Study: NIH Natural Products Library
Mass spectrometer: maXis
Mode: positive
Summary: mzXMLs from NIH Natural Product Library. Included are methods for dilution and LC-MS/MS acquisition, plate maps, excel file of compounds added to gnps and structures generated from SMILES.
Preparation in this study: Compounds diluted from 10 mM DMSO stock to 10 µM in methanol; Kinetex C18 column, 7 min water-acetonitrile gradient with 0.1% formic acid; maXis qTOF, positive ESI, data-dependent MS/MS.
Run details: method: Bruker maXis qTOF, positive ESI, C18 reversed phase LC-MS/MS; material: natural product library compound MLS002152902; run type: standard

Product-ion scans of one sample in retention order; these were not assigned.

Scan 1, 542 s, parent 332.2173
strong (>30%): 240.271
medium (5-30%): 112.087 117.067 119.087 129.992 138.035 224.130 228.164 241.271 242.916 261.160 282.076 286.257 301.168 315.139 317.202 330.215

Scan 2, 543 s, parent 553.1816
strong (>30%): 313.176 550.625
medium (5-30%): 242.175 270.270 296.342 298.342 307.118 312.175 383.213 465.251 485.344 488.238 518.437 551.317 551.375 551.419 551.634 551.640

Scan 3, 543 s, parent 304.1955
strong (>30%): 212.233 213.234 236.139 288.119 288.170
medium (5-30%): 199.128 239.987 244.177 261.244 277.165 289.286

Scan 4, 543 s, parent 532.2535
strong (>30%): 143.014
medium (5-30%): 105.001 115.020 123.120 132.984 160.976 161.035 188.779 198.057 213.930 231.156 387.225 482.411 499.334 514.863 529.413 529.482 530.364

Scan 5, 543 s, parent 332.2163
strong (>30%): 119.088 185.141 240.273 241.280
medium (5-30%): 129.983 141.002 186.125 243.211
weak (<5%): 312.827

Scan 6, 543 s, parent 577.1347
strong (>30%): 152.930 168.937 170.939 224.073 240.898 240.962 242.958 371.096 409.147 411.147 574.433 575.372
medium (5-30%): 188.949 222.951 241.966 243.960 402.075 410.167

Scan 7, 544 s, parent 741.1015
strong (>30%): 129.990 158.963 226.947 537.399 737.491 738.408 738.511
medium (5-30%): 197.989 226.119 227.029 254.072 317.897 538.394 540.496 557.183 577.359 739.420 739.467

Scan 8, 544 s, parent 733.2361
strong (>30%): 159.080 189.096 205.118 208.116 215.079 236.097 279.087 294.102 297.110 425.305 435.167 449.206 474.085 509.256 561.334 621.349 622.366 699.471

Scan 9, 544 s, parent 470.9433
strong (>30%): 116.055 117.057 172.117 172.140 184.889 270.028 286.048 300.233 469.383
medium (5-30%): 118.054 135.000 172.958 220.072 263.959 457.152 469.317
weak (<5%): 152.107 400.271

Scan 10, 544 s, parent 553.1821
strong (>30%): 282.308 299.362 312.298 313.177 421.211 437.121 550.627 551.331 551.343 551.409 551.633
medium (5-30%): 158.960 173.160 263.197 314.172 365.121 550.388 550.682

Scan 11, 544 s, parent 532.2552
strong (>30%): 143.014
medium (5-30%): 105.000 106.994 115.024 121.031 123.018 133.033 143.147 144.015 157.031 235.174 246.909 329.218 394.292 487.342 495.398 529.367 529.536

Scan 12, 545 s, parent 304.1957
strong (>30%): 198.988 212.239 292.177
medium (5-30%): 140.974 171.184 203.091 209.094 213.245 213.884 248.134 258.124 260.136 287.124 289.855 301.041

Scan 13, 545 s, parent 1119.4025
strong (>30%): 537.395 538.396
medium (5-30%): 539.391

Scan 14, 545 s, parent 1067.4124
strong (>30%): 313.179 537.391 553.385 554.390 555.383
medium (5-30%): 226.953 314.183 315.178 324.877 420.891 426.998 437.034 538.399 539.382 551.413 552.417 553.303 557.374

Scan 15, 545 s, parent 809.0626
strong (>30%): 158.965 226.950 537.394
medium (5-30%): 103.996 140.851 159.962 184.887 194.930 238.996 252.874 268.953 294.940 295.093 297.069 298.959 402.935 538.386 539.378

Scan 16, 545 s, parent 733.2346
strong (>30%): 131.084 170.068 205.091 207.102 217.086 233.086 235.093 237.101 278.764 279.087 280.082 297.096 506.285 538.385 673.463 674.465 730.558 731.518

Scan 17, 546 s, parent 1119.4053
strong (>30%): 537.394
medium (5-30%): 538.398 539.393

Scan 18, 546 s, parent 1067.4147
strong (>30%): 313.180 553.381 554.382
medium (5-30%): 314.186 315.180 537.387 551.408 555.385
weak (<5%): 538.404 552.414 556.368

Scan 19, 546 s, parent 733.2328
strong (>30%): 139.003 207.104 233.074 235.097 261.073 279.089 280.968 297.098 353.154 449.219 491.217 506.292 537.390 561.342 562.354 617.394 673.452 674.464

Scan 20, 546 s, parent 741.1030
strong (>30%): 158.965 226.952 738.503
medium (5-30%): 118.019 130.168 132.105 158.912 210.134 242.123 268.963 281.042 537.402 538.390 539.392 596.149 677.456 716.119 737.497

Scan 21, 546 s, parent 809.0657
strong (>30%): 158.964 226.953 537.392 538.410
medium (5-30%): 159.967 180.029 228.123 232.985 294.939 295.145 295.935 320.169 498.939 539.396 539.770 540.404 556.879 807.549

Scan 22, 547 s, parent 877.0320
strong (>30%): 158.964 226.949
medium (5-30%): 159.971 176.801 217.925 225.108 228.947 243.925 293.867 294.980 320.868 361.146 401.956 471.097 537.394 538.406 540.437 874.595

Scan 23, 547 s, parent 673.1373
strong (>30%): 537.393 538.393
medium (5-30%): 156.145 226.948 241.244 358.809 363.913 376.368 473.115 537.180 537.461 539.391 603.427 669.437
weak (<5%): 426.414 669.981 671.424 671.469

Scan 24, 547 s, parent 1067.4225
strong (>30%): 313.180 553.385 554.384
medium (5-30%): 263.197 314.184 537.395 551.411 555.390
weak (<5%): 552.413

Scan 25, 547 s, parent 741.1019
strong (>30%): 158.963
medium (5-30%): 96.014 197.970 200.958 223.150 226.952 265.958 301.220 305.167 380.747 537.408 555.118 580.301 642.934 700.208 708.469 737.508 738.512

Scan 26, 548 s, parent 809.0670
strong (>30%): 158.965 226.949 537.394
medium (5-30%): 129.986 158.920 159.963 160.968 168.881 184.886 226.768 227.948 228.948 278.159 294.925 336.944 460.323 538.411 539.394

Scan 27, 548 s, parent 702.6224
strong (>30%): 158.966 226.952 362.920
medium (5-30%): 175.132 226.217 226.867 227.953 313.174 361.183 420.867 430.909 538.411 594.764 617.341 632.375 659.553 699.571 700.887

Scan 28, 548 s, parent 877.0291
strong (>30%): 158.964 226.950
medium (5-30%): 215.160 227.957 265.968 327.230 358.145 362.931 364.098 365.166 472.093 537.388 538.399 539.387 566.898 706.383 711.370 873.585

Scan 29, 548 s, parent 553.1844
strong (>30%): 313.180 314.173 550.627 551.358 551.621
medium (5-30%): 145.967 197.219 227.869 249.174 284.078 298.347 312.179 315.187 332.195 487.309 550.340 550.428 551.315

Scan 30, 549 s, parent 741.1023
strong (>30%): 158.072 158.965 226.952 265.756 281.037 537.388 738.499
medium (5-30%): 159.970 175.124 207.089 226.115 258.215 258.999 279.119 493.992 538.406 539.394 638.384

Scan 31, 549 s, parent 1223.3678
strong (>30%): 577.333 578.333 579.329
medium (5-30%): 226.951 240.956 409.147 411.145 537.390 538.404 580.333 581.316 709.377 710.389 711.375 712.385
weak (<5%): 410.144

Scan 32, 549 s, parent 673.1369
strong (>30%): 537.393 538.393
medium (5-30%): 129.992 158.961 201.112 226.951 283.261 329.230 401.017 438.964 524.840 536.283 537.297 539.391 540.405
weak (<5%): 265.964 369.211 537.011

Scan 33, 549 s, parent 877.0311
strong (>30%): 158.963 226.951
medium (5-30%): 157.995 159.965 197.972 228.955 279.788 357.139 360.986 362.924 365.131 471.107 472.114 528.540 537.382 538.407 660.472 873.679

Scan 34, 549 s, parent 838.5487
strong (>30%): 226.951
medium (5-30%): 158.963 199.934 204.978 224.278 227.953 228.979 252.874 255.001 258.899 323.185 362.925 430.913 430.925 468.376 507.576 537.378 819.500

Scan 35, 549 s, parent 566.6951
strong (>30%): 158.962 226.950 357.357 564.374
medium (5-30%): 239.876 267.267 283.264 294.299 311.288 312.336 436.944 453.193 477.230 498.937 560.513 563.367 564.586 565.145

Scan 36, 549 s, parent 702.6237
strong (>30%): 226.950
medium (5-30%): 121.927 158.965 184.999 226.999 227.961 248.095 313.177 329.249 358.370 431.896 480.261 591.360 617.424 632.429 633.345 670.877 686.726

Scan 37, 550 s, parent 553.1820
strong (>30%): 313.183 550.622 551.354 551.631
medium (5-30%): 179.092 216.930 270.849 298.339 312.160 315.181 326.287 463.248 509.287 517.888 527.813 528.289 551.101 551.411

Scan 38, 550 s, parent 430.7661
strong (>30%): 135.009 158.962 226.954 276.118 309.725 311.288 312.291 387.236 413.205
medium (5-30%): 149.022 178.121 365.116 380.145

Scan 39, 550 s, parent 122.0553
strong (>30%): 106.064 107.071 120.045
medium (5-30%): 103.074 106.096 108.069

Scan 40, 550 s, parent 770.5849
strong (>30%): 226.952 362.924
medium (5-30%): 130.172 135.007 158.964 227.947 228.962 347.093 363.915 430.917 449.127 537.400 538.387 565.117 670.881 679.522 692.398 749.791

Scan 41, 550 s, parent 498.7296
strong (>30%): 149.124 156.137 158.962 162.951 182.948 184.880 226.946 324.854 407.002
medium (5-30%): 429.365 441.215
weak (<5%): 249.040

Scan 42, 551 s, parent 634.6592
strong (>30%): 158.966 203.056 226.952 359.249 565.382
medium (5-30%): 121.063 124.117 227.944 242.965 283.264 538.392 545.360 564.374 585.379 587.423 591.574 598.877 610.343

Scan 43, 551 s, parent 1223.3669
strong (>30%): 577.334 579.332
medium (5-30%): 240.960 242.956 409.140 410.143 411.150 578.336 580.339 709.377 710.380 711.378
weak (<5%): 226.948 537.395 577.490 581.336 712.386

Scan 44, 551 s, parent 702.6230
strong (>30%): 226.951
medium (5-30%): 120.936 144.067 156.988 158.965 197.164 227.950 241.961 292.871 318.188 362.900 362.930 411.180 583.974 670.373 670.871 686.492 698.544

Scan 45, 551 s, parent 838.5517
strong (>30%): 158.964 226.952 362.930
medium (5-30%): 130.163 184.889 218.119 227.194 228.955 230.935 251.085 279.888 294.941 309.091 430.913 498.893 537.387 568.248 802.937

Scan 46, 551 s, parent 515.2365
strong (>30%): 115.021 143.017
medium (5-30%): 105.002 106.955 133.032 144.018 161.024 513.401
weak (<5%): 106.000 117.016 118.071 119.018 121.031 129.861 145.013 146.025 254.037 512.378

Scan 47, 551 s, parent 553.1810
strong (>30%): 313.182 550.628 550.673 551.624
medium (5-30%): 109.100 128.958 158.980 207.081 216.102 299.337 299.363 365.106 483.815 488.313 528.629 551.350 551.467 551.650

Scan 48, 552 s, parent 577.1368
strong (>30%): 150.936 170.930 186.949 188.952 208.915 209.154 222.943 224.950 237.076 240.959 242.960 243.997 337.166 377.307 409.147 411.153 542.618 557.323

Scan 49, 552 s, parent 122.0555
strong (>30%): 106.065 107.073 108.067 110.059

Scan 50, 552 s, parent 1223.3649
strong (>30%): 577.332 578.333 579.332
medium (5-30%): 226.951 240.958 242.956 369.278 409.147 410.149 411.145 412.147 537.401 580.334 581.329 709.375 710.383 711.378 712.380

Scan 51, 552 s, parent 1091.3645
strong (>30%): 240.959 577.335 578.335 579.335
medium (5-30%): 158.963 226.955 242.959 409.142 410.149 411.142 577.245 580.329 581.330
weak (<5%): 190.943 242.928 454.267 574.477 577.118

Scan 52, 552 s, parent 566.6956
strong (>30%): 158.965 226.953
medium (5-30%): 128.962 156.986 212.901 215.768 282.289 310.223 321.863 442.204 466.016 492.293 563.355 563.389 563.700 564.371 565.184

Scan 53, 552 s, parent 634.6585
strong (>30%): 158.966 158.995 180.930 226.953 591.968 610.989 614.368
medium (5-30%): 169.088 218.928 229.103 296.946 331.199 371.239 537.308 537.386 569.394 632.346 632.411

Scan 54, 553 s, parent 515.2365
strong (>30%): 143.017
medium (5-30%): 98.910 105.001 105.039 106.004 115.022 121.015 133.031 144.019 145.007 161.021 201.116 242.929 283.292
weak (<5%): 116.026 158.973 172.122 272.089

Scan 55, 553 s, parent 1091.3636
strong (>30%): 240.961 577.334 578.339 579.333
medium (5-30%): 158.961 226.949 242.952 306.896 356.844 390.059 396.246 409.144 410.143 411.142 534.604 576.760 577.229 580.341

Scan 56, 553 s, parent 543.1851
strong (>30%): 137.921 189.036 194.924 216.987 218.996 220.971 224.989 245.071 259.036 261.023 290.069 329.106 330.103 331.110 403.144 540.395 541.357 541.402

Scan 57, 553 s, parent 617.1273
strong (>30%): 162.932 178.946 180.946 219.001 230.998 240.961 242.957 273.045 329.110 331.117 409.142 577.335 579.333
medium (5-30%): 229.095 241.961 410.160 411.150 578.341

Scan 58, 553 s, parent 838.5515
strong (>30%): 158.964 218.917 226.950 362.932 537.384
medium (5-30%): 245.080 320.868 323.147 325.279 369.194 370.840 430.920 499.847 505.706 538.370 539.378 757.438 816.851

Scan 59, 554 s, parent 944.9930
strong (>30%): 226.953 537.407 538.407 686.735
medium (5-30%): 158.971 174.935 228.950 294.939 312.865 333.893 362.917 384.797 402.495 431.169 435.197 459.859 661.708 942.633

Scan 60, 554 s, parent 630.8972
strong (>30%): 121.022 158.963 159.938 163.937 164.937 167.035 182.943 221.012 226.947 255.947 256.253 311.290 342.869 409.171 448.816 586.972 606.330 610.084
